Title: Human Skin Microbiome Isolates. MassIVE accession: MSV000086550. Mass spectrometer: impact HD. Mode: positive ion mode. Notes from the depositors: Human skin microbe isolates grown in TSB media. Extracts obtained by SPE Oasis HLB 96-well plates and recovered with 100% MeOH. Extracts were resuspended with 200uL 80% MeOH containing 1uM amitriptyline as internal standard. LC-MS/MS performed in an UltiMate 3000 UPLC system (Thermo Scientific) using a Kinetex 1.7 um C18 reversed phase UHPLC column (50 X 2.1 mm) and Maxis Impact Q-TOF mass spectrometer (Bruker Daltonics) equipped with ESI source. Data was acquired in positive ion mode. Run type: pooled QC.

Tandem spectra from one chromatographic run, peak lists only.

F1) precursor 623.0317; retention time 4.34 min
Major (above 20% of base peak):
393.9630	455.9822	475.9907	477.9845	540.0038	558.0152	623.0309
Minor (below 20%):
331.9445	413.9692	415.9654

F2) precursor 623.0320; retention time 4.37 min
Major (above 20% of base peak):
393.9626	475.9890	477.9849	540.0040	558.0144	623.0312
Minor (below 20%):
413.9703	415.9649	455.9824	541.0038

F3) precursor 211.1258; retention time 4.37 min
Major (above 20% of base peak):
70.0300	86.0632	98.0290	114.0626	138.1018	154.0499	155.1301	183.1283	211.1253
Minor (below 20%):
153.0414

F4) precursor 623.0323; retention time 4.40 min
Major (above 20% of base peak):
393.9629	455.9817	475.9900	477.9850	540.0038	558.0148	623.0317
Minor (below 20%):
331.9438	413.9707	415.9669

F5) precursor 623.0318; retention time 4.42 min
Major (above 20% of base peak):
393.9623	475.9908	477.9856	540.0039	558.0142	623.0320
Minor (below 20%):
351.9504	413.9702	415.9663	455.9839

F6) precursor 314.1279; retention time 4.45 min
Major (above 20% of base peak):
268.0828
Minor (below 20%):
184.0917	212.0887	269.0862

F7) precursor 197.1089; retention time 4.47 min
Major (above 20% of base peak):
70.0297	98.0299	124.0847	153.0419	154.0501	169.1111	197.1081
Minor (below 20%):
72.0467	111.9986	195.0925

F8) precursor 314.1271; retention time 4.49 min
Major (above 20% of base peak):
268.0829
Minor (below 20%):
184.0924	212.0885	223.0328	269.0857	286.0921

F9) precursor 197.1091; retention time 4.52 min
Major (above 20% of base peak):
70.0302	72.0457	98.0297	124.0850	154.0499	169.1112	197.1088
Minor (below 20%):
100.0469	141.1145	153.0446

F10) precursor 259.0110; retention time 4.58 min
Major (above 20% of base peak):
130.9752	148.9873	167.0016
Minor (below 20%):
112.9646	166.9559	184.9708	186.9666

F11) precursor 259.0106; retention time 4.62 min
Major (above 20% of base peak):
130.9752	148.9879	167.0000
Minor (below 20%):
82.9489	98.9442	112.9627	136.0540	166.9586	184.9670	202.9818

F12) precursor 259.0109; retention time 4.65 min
Major (above 20% of base peak):
130.9746	148.9882	167.0004
Minor (below 20%):
91.0226	98.9451	112.9624	166.9561	168.9563	184.9683	223.0336

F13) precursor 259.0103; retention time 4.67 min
Major (above 20% of base peak):
130.9753	148.9877
Minor (below 20%):
98.9436	100.9621	112.9622	116.9565	166.9558	167.0000	168.9512	184.9674

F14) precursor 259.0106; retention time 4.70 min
Major (above 20% of base peak):
130.9757	148.9878	167.0002
Minor (below 20%):
98.9425	100.9607	107.0182	112.9612	166.9554	184.9652	185.0127

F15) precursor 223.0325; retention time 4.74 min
Major (above 20% of base peak):
119.0241	130.9755	148.9866	190.9838	207.0156	208.9953

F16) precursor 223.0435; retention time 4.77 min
Major (above 20% of base peak):
190.9814	207.0133	208.9930
Minor (below 20%):
130.9752	148.9885	169.0142	192.9801	196.9542	208.0166	210.9906

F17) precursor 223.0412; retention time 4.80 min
Major (above 20% of base peak):
190.9803	207.0143	208.9929
Minor (below 20%):
130.9748	166.9903	169.0121	191.9803	192.9836	209.9942	210.9898

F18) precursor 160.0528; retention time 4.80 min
Major (above 20% of base peak):
115.0261	130.0385	132.0539	143.0502	160.0519
Minor (below 20%):
83.9816	92.9882	111.9995	117.0294	131.0477

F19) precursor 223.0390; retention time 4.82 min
Major (above 20% of base peak):
98.9432	130.9755	167.0026	169.0112	190.9811	207.0143	208.9935
Minor (below 20%):
91.0258	148.9883	149.0263

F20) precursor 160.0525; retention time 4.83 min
Major (above 20% of base peak):
115.0249	117.0291	130.0381	132.0554	143.0476	160.0532
Minor (below 20%):
92.9881	105.0394	131.0424

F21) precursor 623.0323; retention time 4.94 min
Major (above 20% of base peak):
393.9630	475.9891	477.9864	540.0042	558.0149	623.0317
Minor (below 20%):
331.9434	413.9708	415.9662	455.9814

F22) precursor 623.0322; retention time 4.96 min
Major (above 20% of base peak):
393.9643	475.9899	477.9850	540.0037	558.0135	623.0317
Minor (below 20%):
331.9433	413.9701	415.9657	455.9828

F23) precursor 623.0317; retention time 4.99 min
Major (above 20% of base peak):
393.9640	455.9823	475.9914	477.9855	540.0038	558.0148	623.0316
Minor (below 20%):
331.9443	413.9713	415.9660

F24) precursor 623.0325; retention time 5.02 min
Major (above 20% of base peak):
393.9639	475.9907	477.9854	540.0038	558.0162	623.0312
Minor (below 20%):
331.9438	413.9699	415.9662	455.9833

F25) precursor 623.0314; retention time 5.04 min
Major (above 20% of base peak):
393.9629	475.9891	477.9850	540.0036	558.0153	623.0315
Minor (below 20%):
331.9431	413.9703	415.9661	455.9830

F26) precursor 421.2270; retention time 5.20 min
Major (above 20% of base peak):
130.9756	146.9572	148.9881	167.0005	221.0381	321.1340	421.2259
Minor (below 20%):
112.9622	322.1384	393.9650

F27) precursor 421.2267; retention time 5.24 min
Major (above 20% of base peak):
130.9751	146.9582	148.9872	221.0372	321.1343	421.2281
Minor (below 20%):
166.9987	203.0239	322.1357	393.9713

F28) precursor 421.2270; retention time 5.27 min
Major (above 20% of base peak):
98.9463	130.9755	146.9554	148.9878	167.0003
Minor (below 20%):
112.9612	116.9585	211.1242	351.9515	421.2212

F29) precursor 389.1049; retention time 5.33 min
Major (above 20% of base peak):
207.0139	223.0468	225.0258	226.0268	299.0491
Minor (below 20%):
167.0328	224.0472	227.0236	281.0377	300.0513

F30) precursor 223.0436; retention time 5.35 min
Major (above 20% of base peak):
73.0123	98.9442	130.9748	169.0139	190.9804	207.0128	208.9933	210.9897
Minor (below 20%):
191.9799	196.9582

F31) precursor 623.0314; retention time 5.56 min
Major (above 20% of base peak):
393.9631	475.9898	477.9863	540.0037	558.0148	623.0312
Minor (below 20%):
331.9438	413.9714	415.9655	455.9830

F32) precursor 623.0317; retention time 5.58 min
Major (above 20% of base peak):
393.9629	475.9891	477.9855	540.0040	558.0145	623.0316
Minor (below 20%):
331.9432	413.9707	415.9667	455.9819

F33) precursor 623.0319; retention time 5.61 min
Major (above 20% of base peak):
393.9631	475.9891	477.9842	540.0037	558.0148	623.0315
Minor (below 20%):
331.9439	413.9707	415.9661	455.9819

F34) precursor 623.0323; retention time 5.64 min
Major (above 20% of base peak):
393.9637	455.9826	475.9895	477.9857	540.0045	558.0145	623.0325
Minor (below 20%):
331.9437	413.9695	415.9655

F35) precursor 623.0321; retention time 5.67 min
Major (above 20% of base peak):
393.9630	477.9847	540.0040	558.0145	623.0322
Minor (below 20%):
331.9437	413.9710	415.9657	455.9830	475.9899

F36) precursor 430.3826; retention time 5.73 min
Major (above 20% of base peak):
311.2824	312.2894
Minor (below 20%):
430.3850

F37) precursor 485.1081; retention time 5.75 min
Major (above 20% of base peak):
485.1080
Minor (below 20%):
226.0292

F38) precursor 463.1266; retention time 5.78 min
Major (above 20% of base peak):
223.0463	225.0255	226.0262	281.0378	299.0495	300.0502
Minor (below 20%):
207.0134	224.0463	282.0392	301.0484

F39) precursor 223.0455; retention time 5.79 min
Major (above 20% of base peak):
190.9812	207.0144	208.9924
Minor (below 20%):
151.0013	209.9944	210.9740	210.9889

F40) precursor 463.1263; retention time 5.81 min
Major (above 20% of base peak):
223.0462	225.0258	226.0269	281.0389	299.0499	300.0514
Minor (below 20%):
207.0143	224.0469	284.9970	301.0468

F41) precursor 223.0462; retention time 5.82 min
Major (above 20% of base peak):
151.0003	190.9778	207.0127	208.9936
Minor (below 20%):
169.0125	192.9852	209.9937	210.9929

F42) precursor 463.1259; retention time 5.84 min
Major (above 20% of base peak):
223.0458	225.0256	281.0365	299.0500	300.0515
Minor (below 20%):
207.0128	226.0278	283.0174	284.9976	301.0466

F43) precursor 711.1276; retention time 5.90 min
Major (above 20% of base peak):
341.2581	537.4846	711.1284
Minor (below 20%):
95.0533	109.0724	231.0676

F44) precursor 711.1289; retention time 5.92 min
Major (above 20% of base peak):
341.2596	537.4816	711.1280
Minor (below 20%):
120.9999	211.1257	231.0653	299.2420	538.4858

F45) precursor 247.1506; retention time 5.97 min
Major (above 20% of base peak):
120.0527	124.0594	148.0633
Minor (below 20%):
98.0301	154.0491	165.0903	245.1156

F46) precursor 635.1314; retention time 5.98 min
Major (above 20% of base peak):
635.1269
Minor (below 20%):
304.2513	305.2306	353.2563	354.2550	633.1501	633.4579

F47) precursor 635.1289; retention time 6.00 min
Major (above 20% of base peak):
635.1284
Minor (below 20%):
283.2517	353.2556	633.1519	633.4559

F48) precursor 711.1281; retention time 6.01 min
Major (above 20% of base peak):
711.1284
Minor (below 20%):
299.2491	341.2569	353.2545	537.4897	538.4853	709.1723

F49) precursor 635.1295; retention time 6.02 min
Major (above 20% of base peak):
635.1286
Minor (below 20%):
353.2581	633.1619	633.4531

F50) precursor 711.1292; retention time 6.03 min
Major (above 20% of base peak):
341.2565	537.4853	711.1281
Minor (below 20%):
538.4884	707.4684

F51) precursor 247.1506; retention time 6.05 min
Major (above 20% of base peak):
120.0529	124.0596	148.0613
Minor (below 20%):
98.0300	103.0220	107.0303	125.0625	154.0524	165.0907

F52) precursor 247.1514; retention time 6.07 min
Major (above 20% of base peak):
124.0601	148.0627	154.0490
Minor (below 20%):
98.0277	107.0331	120.0526	125.0598	165.0902

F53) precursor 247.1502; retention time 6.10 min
Major (above 20% of base peak):
124.0596	148.0634
Minor (below 20%):
70.0294	107.0301	120.0530	125.0606	149.0650	153.0440	154.0503	165.0917

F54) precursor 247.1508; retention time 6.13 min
Major (above 20% of base peak):
120.0537	124.0598	148.0626	154.0494
Minor (below 20%):
98.0310	107.0308	125.0621	153.0427	165.0895	174.1006

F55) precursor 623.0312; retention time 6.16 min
Major (above 20% of base peak):
393.9629	455.9838	475.9901	477.9848	540.0035	558.0145	623.0317
Minor (below 20%):
331.9430	413.9705	415.9663

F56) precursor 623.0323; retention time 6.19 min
Major (above 20% of base peak):
393.9630	455.9827	475.9888	477.9841	540.0030	558.0148	623.0309
Minor (below 20%):
413.9701	415.9674	541.0059

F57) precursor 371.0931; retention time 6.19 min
Major (above 20% of base peak):
73.0123	266.9853	268.9637	284.9965	285.9975	286.9937	299.0488
Minor (below 20%):
281.0359	283.0178	300.0479

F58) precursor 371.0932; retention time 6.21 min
Major (above 20% of base peak):
73.0126	266.9843	268.9659	284.9969	285.9961	299.0499
Minor (below 20%):
281.0370	286.9941	300.0503	303.0080

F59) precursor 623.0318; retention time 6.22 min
Major (above 20% of base peak):
393.9629	475.9879	477.9846	540.0040	558.0154	623.0316
Minor (below 20%):
331.9435	413.9691	415.9666	455.9833

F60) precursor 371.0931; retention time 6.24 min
Major (above 20% of base peak):
73.0125	266.9849	268.9660	284.9969	285.9976	299.0509
Minor (below 20%):
269.9669	281.0370	283.0188	286.9935
